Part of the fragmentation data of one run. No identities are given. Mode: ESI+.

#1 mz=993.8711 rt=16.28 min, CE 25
strong (>30%): 88.1130
medium (5-30%): 89.1162
weak (<5%): 102.1286 925.7295

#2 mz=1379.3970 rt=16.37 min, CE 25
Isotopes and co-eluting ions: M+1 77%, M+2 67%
strong (>30%): 549.4920 550.4942 577.5203 578.5242
medium (5-30%): 95.0866 104.0522 108.1358 239.2367 299.0617 355.0734 504.6077

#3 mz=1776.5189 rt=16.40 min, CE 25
strong (>30%): 575.5053
medium (5-30%): 81.0708 95.0864 109.1020 119.0863 121.1019 133.1017 203.1803 269.2273 287.2381 313.2748 337.2747 576.5092 599.5057 623.5064
weak (<5%): 83.0865 91.0550 105.0706 123.1174 131.0859 263.2378 577.5208

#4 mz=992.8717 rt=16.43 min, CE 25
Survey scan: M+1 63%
strong (>30%): 88.1130
medium (5-30%): 603.5368

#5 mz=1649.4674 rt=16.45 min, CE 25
strong (>30%): 547.4743 549.4902 573.4905 575.5056
medium (5-30%): 81.0709 95.0864 109.1021 237.2225 263.2381 521.4594 523.4744 548.4785 550.4936 574.4947 576.5096 601.5212
weak (<5%): 83.0865 97.1021 121.1022 123.1177 135.1175 577.5217

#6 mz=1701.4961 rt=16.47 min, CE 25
strong (>30%): 549.4900 573.4899 575.5052 601.5212
medium (5-30%): 81.0708 83.0865 95.0864 109.1020 121.1020 123.1176 135.1175 237.2222 263.2380 547.4741 574.4940 576.5089 599.5062 602.5250
weak (<5%): 97.1021 245.2274 265.2533 550.4938

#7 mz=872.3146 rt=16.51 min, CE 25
strong (>30%): 95.0494 168.0572 443.2495 534.4729 575.5013

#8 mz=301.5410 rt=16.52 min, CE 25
strong (>30%): 91.0117 92.9176 140.1716 167.1698 173.9770

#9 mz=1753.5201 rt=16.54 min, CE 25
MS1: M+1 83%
strong (>30%): 551.5054 573.4896 575.5053 577.5211 599.5063 601.5217
medium (5-30%): 81.0708 83.0865 95.0864 109.1019 121.1019 123.1176 239.2377 313.2750 552.5094 574.4941 576.5087 578.5244 600.5093 603.5368 623.5064 624.5093

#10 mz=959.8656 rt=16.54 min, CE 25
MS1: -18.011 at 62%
strong (>30%): 264.2695 265.2728
medium (5-30%): 102.1286 612.6102 613.6140 941.8544
weak (<5%): 103.1320

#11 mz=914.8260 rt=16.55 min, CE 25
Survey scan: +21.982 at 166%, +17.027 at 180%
strong (>30%): 264.2694
medium (5-30%): 364.3582 586.5944
weak (<5%): 914.8351

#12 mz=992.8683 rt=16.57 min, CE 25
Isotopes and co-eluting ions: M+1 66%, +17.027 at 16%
strong (>30%): 88.1130

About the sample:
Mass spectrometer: Thermo Q Exactive Plus Orbitrap
Study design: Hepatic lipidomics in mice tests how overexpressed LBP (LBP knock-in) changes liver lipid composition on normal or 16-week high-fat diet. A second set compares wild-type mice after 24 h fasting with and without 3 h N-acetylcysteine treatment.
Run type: pooled QC
Method: positive mode, reversed phase C18
This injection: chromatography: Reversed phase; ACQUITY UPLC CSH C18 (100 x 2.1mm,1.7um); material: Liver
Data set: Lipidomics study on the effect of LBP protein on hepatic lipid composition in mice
